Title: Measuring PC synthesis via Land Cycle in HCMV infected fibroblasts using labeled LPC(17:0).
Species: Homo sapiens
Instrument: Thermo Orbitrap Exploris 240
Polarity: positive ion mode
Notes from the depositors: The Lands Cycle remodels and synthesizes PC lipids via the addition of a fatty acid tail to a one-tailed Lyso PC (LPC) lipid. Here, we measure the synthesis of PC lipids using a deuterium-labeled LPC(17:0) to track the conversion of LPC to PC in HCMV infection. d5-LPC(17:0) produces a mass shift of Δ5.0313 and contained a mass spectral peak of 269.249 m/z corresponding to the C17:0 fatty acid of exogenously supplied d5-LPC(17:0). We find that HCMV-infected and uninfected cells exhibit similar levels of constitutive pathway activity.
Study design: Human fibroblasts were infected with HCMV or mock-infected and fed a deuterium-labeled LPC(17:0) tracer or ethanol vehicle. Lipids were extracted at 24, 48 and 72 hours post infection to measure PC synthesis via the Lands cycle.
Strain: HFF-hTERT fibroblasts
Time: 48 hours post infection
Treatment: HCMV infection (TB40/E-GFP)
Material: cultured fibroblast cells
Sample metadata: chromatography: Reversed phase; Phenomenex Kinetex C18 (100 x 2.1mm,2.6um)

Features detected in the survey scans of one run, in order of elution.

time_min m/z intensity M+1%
11.46 417.144 5.0e4 -
11.48 917.698 6.2e5 55
11.48 484.275 5.2e4 -
11.48 1212.839 5.1e4 -
11.49 863.788 7.6e4 -
11.52 825.693 5.0e5 55
11.52 688.602 3.7e5 56
11.52 772.696 3.1e5 67
11.52 693.557 2.8e5 66
11.52 924.836 1.2e5 69
11.52 841.667 1.0e5 63
11.52 517.220 5.8e4 -
11.53 862.784 1.3e5 -
11.55 1498.410 2.7e5 122
11.56 894.837 1.8e5 -
11.56 563.576 1.7e5 46
11.56 580.603 1.0e5 -
11.56 610.410 7.4e4 -
11.56 631.542 6.4e4 -
11.56 585.558 6.1e4 -
11.57 209.117 4.5e5 -
11.57 813.693 4.2e5 56
11.57 587.456 5.2e4 -
11.59 850.785 1.6e5 75
11.59 920.768 1.4e5 83
11.59 829.667 9.3e4 67
11.59 882.753 7.6e4 67
11.59 573.440 6.0e4 -
11.60 369.352 5.7e5 36
11.60 643.542 4.9e5 55
11.60 722.680 3.4e5 53
11.60 879.819 1.8e5 -
11.60 606.618 1.6e5 36
11.60 638.587 1.0e5 -
11.60 659.516 8.7e4 -
11.60 514.395 8.3e4 -
11.61 589.592 2.0e5 45
11.61 664.602 1.9e5 52
11.61 669.558 1.9e5 49
11.61 748.696 1.5e5 64
11.61 858.753 1.4e5 -
11.61 900.783 1.1e5 -
11.61 970.785 1.1e5 47
11.61 888.801 1.0e5 -
11.61 1132.863 7.7e4 -
11.61 442.295 7.7e4 -
11.61 935.910 7.3e4 -
11.61 867.682 7.1e4 -
11.61 639.590 7.0e4 -
11.61 611.573 6.4e4 -
11.61 661.492 5.2e4 -
11.63 848.805 3.2e5 58
11.63 949.926 2.7e5 64
11.63 851.708 2.6e5 59
11.63 870.787 1.3e5 -
11.63 724.527 7.6e4 65
11.63 410.348 6.8e4 -
11.63 399.366 5.6e4 -
11.63 812.761 5.1e4 -
11.65 859.757 1.4e5 -
11.65 349.295 6.1e4 -
11.67 839.708 3.5e5 -
11.67 928.831 2.2e5 70
11.67 908.769 1.8e5 -
11.67 920.853 1.7e5 30
11.67 852.800 9.7e4 53
11.67 992.862 8.1e4 81
11.67 750.543 7.2e4 -
11.67 546.359 7.1e4 -
11.67 502.293 5.7e4 -
11.68 801.693 5.2e5 56
11.68 914.815 4.5e5 56
11.68 893.698 4.1e5 62
11.68 866.816 2.3e5 77
11.68 838.785 1.7e5 85
11.68 817.667 9.2e4 68
11.68 1158.878 5.5e4 67
11.70 900.835 1.0e5 68
11.70 599.503 7.1e4 -
11.70 945.712 6.3e4 -
11.71 619.542 6.3e5 44
11.71 840.712 2.1e5 -
11.71 698.680 1.8e5 40
11.71 878.852 1.5e5 -
11.71 946.785 1.0e5 73
11.71 472.217 6.3e4 -
11.72 741.629 3.3e5 50
11.72 697.591 1.6e5 63
11.72 909.772 1.2e5 -
11.72 728.633 1.1e5 62
11.72 855.683 9.2e4 52
11.72 702.399 6.7e4 -
11.72 913.724 5.8e4 -
11.74 770.680 2.5e5 53
11.74 796.696 2.1e5 57
11.74 964.737 1.6e5 60
11.74 1417.162 1.3e5 -
11.74 371.358 1.3e5 -
11.74 435.322 7.4e4 -
11.74 720.410 7.0e4 -
11.74 850.821 6.5e4 -
11.74 1048.832 5.0e4 -
11.75 879.855 1.0e5 -
11.75 613.181 5.7e4 -
11.75 353.266 5.6e4 -
11.76 925.795 3.7e5 58
11.76 288.922 7.5e4 -
11.78 919.713 5.3e5 68
11.78 865.724 1.9e5 -
11.78 971.728 8.1e4 89
11.78 988.718 7.1e4 -
11.78 617.466 6.4e4 -
11.78 665.308 5.0e4 -
11.79 843.682 1.7e5 81
11.79 1572.429 1.7e5 -
11.79 934.784 1.0e5 57
11.79 756.698 5.4e4 -
11.81 892.832 5.0e5 67
11.81 926.852 4.1e5 56
11.81 864.800 3.8e5 57
11.81 1573.429 2.8e5 100
11.81 1027.973 1.8e5 63
11.81 738.543 8.8e4 -
11.81 577.592 6.2e4 -
11.81 912.800 5.9e4 -
11.81 302.305 5.9e4 -
11.81 1013.958 5.8e4 -
11.81 741.679 5.4e4 -
11.82 661.532 2.9e5 36
11.82 1268.127 2.3e5 104
11.82 710.681 2.3e5 39
11.82 884.769 2.0e5 56
11.82 682.649 1.6e5 -
11.82 1263.172 1.1e5 88
11.82 866.727 9.2e4 -
11.82 335.279 7.5e4 -
11.82 1035.834 5.6e4 -
11.82 529.414 5.5e4 -
11.83 760.696 2.3e5 56
11.83 732.665 1.8e5 39
11.83 948.835 9.3e4 82
11.83 1049.835 5.9e4 -
11.83 490.316 5.5e4 -
11.85 551.503 6.4e4 -
11.85 381.298 6.3e4 -
11.85 420.219 6.1e4 -
11.85 702.543 5.5e4 -
11.86 935.872 2.0e5 -
11.86 711.547 1.6e5 54
11.86 426.342 5.3e4 -
11.87 1006.878 4.4e5 77
11.87 927.739 2.1e5 79
11.87 993.866 8.0e4 -
11.87 949.926 7.9e4 64
11.89 286.301 7.8e4 -
11.89 943.714 6.0e4 -
11.89 964.831 5.9e4 -
11.90 815.709 4.1e5 60
11.90 853.801 1.9e5 31
11.90 852.800 1.6e5 -
11.90 831.683 9.3e4 -
11.92 890.816 4.3e5 66
11.92 737.563 3.6e5 49
11.92 869.698 3.0e5 59
11.92 880.832 2.6e5 -
11.92 697.589 2.6e5 -
11.92 786.711 2.5e5 78
11.92 692.634 2.1e5 42
11.92 776.728 2.1e5 -
11.92 698.592 2.0e5 -
11.92 777.731 1.7e5 -
11.92 743.644 1.3e5 -
11.92 725.365 7.8e4 -
11.92 992.863 7.5e4 -
11.92 772.696 7.4e4 -
11.92 575.503 7.3e4 -
11.92 882.838 5.3e4 -
11.92 938.702 5.1e4 -
11.93 758.680 2.5e5 44
11.93 762.712 1.1e5 -
11.93 947.873 7.4e4 -
11.94 736.696 2.2e5 58
11.94 708.665 2.0e5 54
11.94 1018.879 5.4e4 73
11.96 948.800 4.8e5 62
11.96 687.547 2.9e5 46
11.96 953.756 1.2e5 62
11.96 678.618 1.1e5 -
11.96 752.558 5.3e4 -
11.96 788.616 5.2e4 -
11.97 633.558 3.7e5 42
11.97 712.696 1.1e5 -
11.97 972.800 7.0e4 75
11.97 700.252 6.7e4 -
11.97 405.210 6.5e4 -
11.97 722.680 6.3e4 -
11.97 665.308 5.6e4 -
11.98 1032.894 2.1e5 77
11.98 841.800 1.5e5 64
11.98 925.894 9.2e4 84
11.98 1323.868 5.5e4 154
11.98 559.493 5.4e4 -
11.98 428.176 5.3e4 -
12.00 895.714 4.8e5 67
12.00 878.816 3.9e5 79
12.00 467.221 9.5e4 -
12.00 947.727 9.4e4 -
12.00 764.639 5.9e4 -
12.00 488.337 5.5e4 -
12.00 665.569 5.3e4 -
12.01 994.878 4.3e5 70
12.01 929.755 2.1e5 76
12.01 857.698 1.9e5 57
12.01 915.739 1.4e5 73
12.01 429.146 1.0e5 -
12.01 964.718 5.4e4 -
12.01 626.233 5.3e4 -
12.02 898.818 8.7e4 -
12.04 1008.894 4.4e5 65
12.04 876.836 2.7e5 63
12.04 977.957 2.3e5 57
12.04 1646.448 1.5e5 118
12.04 399.366 5.9e4 -
12.05 716.633 5.0e5 55
12.05 800.727 3.8e5 63
12.05 721.589 2.7e5 64
12.05 591.607 1.7e5 39
12.05 724.696 1.1e5 -
12.05 696.664 1.1e5 -
12.05 608.634 9.4e4 -
12.05 975.819 9.2e4 -
12.05 536.165 8.0e4 -
12.05 503.413 7.0e4 -
12.05 929.816 6.7e4 -
12.05 299.062 6.6e4 -
12.05 634.649 5.4e4 -
12.07 675.547 2.0e5 -
12.07 1296.158 1.3e5 75
12.07 617.623 5.8e4 -
12.08 942.847 6.2e5 57
12.08 921.729 5.3e5 68
12.08 904.831 3.6e5 -
12.08 951.910 1.4e5 66
12.08 766.580 6.3e4 -
12.09 936.800 5.6e5 66
12.09 886.784 4.6e5 55
12.09 742.649 3.5e5 48
12.09 826.743 2.0e5 63
12.09 747.604 1.8e5 43
12.09 941.755 1.4e5 72
12.09 974.816 1.0e5 -
12.09 973.743 7.9e4 -
12.09 603.534 5.4e4 -
12.11 1020.894 3.2e5 65
12.11 883.714 2.2e5 66
12.11 891.740 1.1e5 75
12.11 952.825 7.7e4 -
12.11 897.712 5.2e4 -
12.12 866.816 5.5e5 84
12.12 845.698 3.4e5 53
12.12 905.834 2.0e5 -
12.12 551.503 1.6e5 48
12.12 516.332 7.8e4 -
12.12 312.326 7.4e4 -
12.12 1058.910 7.4e4 -
12.12 631.482 6.6e4 -
12.13 209.117 5.5e5 -
12.13 880.832 2.0e5 -
12.13 431.243 6.2e4 -
12.13 823.757 5.0e4 -
12.15 996.894 4.1e5 -
12.15 587.456 6.7e4 -
12.15 933.730 5.8e4 -
12.15 1040.993 5.7e4 -
12.15 443.185 5.6e4 -
12.18 893.755 4.2e5 73
12.18 917.755 2.3e5 68
12.18 713.563 1.6e5 69
12.18 462.266 6.6e4 -
12.18 1001.926 5.3e4 -
12.19 855.816 4.3e5 52
12.19 997.897 3.8e5 -
12.19 939.910 2.0e5 81
12.19 762.712 1.7e5 -
12.19 734.680 1.3e5 51
12.19 962.816 1.0e5 -
12.19 860.771 9.3e4 -
12.19 977.925 7.5e4 -
12.19 451.361 7.4e4 -
12.20 871.714 6.0e5 57
12.20 680.633 2.0e5 45
12.20 685.589 1.7e5 62
12.20 764.728 1.5e5 -
12.20 1322.174 1.2e5 -
12.20 924.730 6.6e4 -
12.20 774.712 5.7e4 -
12.20 551.356 5.2e4 -
12.22 209.117 6.2e5 -
12.22 1267.203 3.2e5 89
12.22 663.547 2.7e5 46
12.22 1480.326 2.2e5 104
12.22 712.696 1.8e5 -
12.22 684.665 1.7e5 43
12.22 1351.297 9.8e4 121
12.22 909.729 8.9e4 54
12.22 681.483 7.6e4 -
12.22 349.295 6.4e4 -
12.22 563.503 6.2e4 -
12.22 488.337 6.2e4 -
12.22 734.811 5.8e4 -
12.22 512.264 5.4e4 -
12.23 1008.894 4.1e5 69
12.23 1022.909 2.8e5 63
12.23 929.755 2.1e5 71
12.23 943.771 1.5e5 68
12.23 995.882 9.7e4 -
12.23 612.592 6.4e4 -
12.23 678.363 5.7e4 -
12.24 802.742 4.2e5 61
12.24 723.604 4.0e5 47
12.24 739.578 8.4e4 -
12.26 796.738 5.9e4 -
12.27 965.926 3.2e5 54
12.27 882.835 3.2e5 36
12.27 1298.174 3.2e5 103
12.27 1721.466 2.6e5 100
12.27 1293.219 2.3e5 77
12.27 577.519 2.2e5 49
12.27 1506.341 1.5e5 88
12.27 1720.465 1.4e5 -
12.27 790.800 1.3e5 -
12.27 769.673 8.4e4 -
12.27 940.717 7.9e4 -
12.27 887.789 7.5e4 -
12.27 979.850 6.1e4 -
12.28 897.729 6.4e5 65
12.28 939.714 7.3e4 -
12.30 741.576 2.4e5 71
12.30 949.743 1.6e5 71
12.30 279.093 9.2e4 -
12.31 950.816 5.7e5 60
12.31 1532.357 3.6e5 119
12.31 1974.788 3.4e5 170
12.31 1340.163 3.3e5 86
12.31 750.711 2.9e5 42
12.31 724.696 2.5e5 68
12.31 1063.866 2.2e5 79
12.31 1303.210 2.0e5 -
12.31 906.862 2.0e5 76
12.31 1020.954 1.9e5 -
12.31 682.649 1.8e5 -
12.31 1019.951 1.6e5 -
12.31 243.211 1.4e5 -
12.31 1403.328 1.4e5 121
12.31 651.607 1.3e5 -
12.31 735.560 9.9e4 -
12.31 955.771 8.9e4 -
12.31 257.226 7.9e4 -
12.31 809.563 6.4e4 -
12.31 532.448 5.7e4 -
12.33 695.644 3.4e5 59
12.33 843.816 2.5e5 -
12.33 1494.341 2.2e5 111
12.33 1034.910 1.7e5 72
12.33 758.566 1.6e5 -
12.33 927.910 1.4e5 -
12.33 884.765 1.4e5 -
12.33 565.519 1.1e5 -
12.33 928.844 1.1e5 -
12.33 358.368 1.1e5 -
12.33 492.426 1.0e5 -
12.33 966.733 8.7e4 -
12.33 371.316 8.2e4 -
12.33 405.210 8.0e4 -
12.33 732.551 7.5e4 -
12.33 470.369 7.2e4 -
12.34 880.831 4.4e5 -
12.34 859.714 2.9e5 46
12.34 706.649 2.7e5 39
12.34 894.847 2.4e5 -
12.34 1558.373 1.2e5 -
12.34 551.503 1.0e5 -
12.34 503.414 5.2e4 -
12.35 711.604 1.7e5 -
12.35 791.746 1.5e5 -
12.35 931.849 1.2e5 -
12.35 393.291 8.1e4 -
12.35 932.827 6.4e4 -
12.35 660.353 5.6e4 -
12.37 931.771 3.9e5 73
12.37 968.863 1.8e5 -
12.37 790.743 1.6e5 -
12.37 663.611 8.6e4 -
12.37 429.240 6.6e4 -
12.37 282.279 6.1e4 -
12.37 766.580 5.8e4 -
12.37 796.738 5.6e4 -
12.37 607.433 5.3e4 -
12.38 603.534 1.8e5 40
12.38 964.831 1.6e5 58
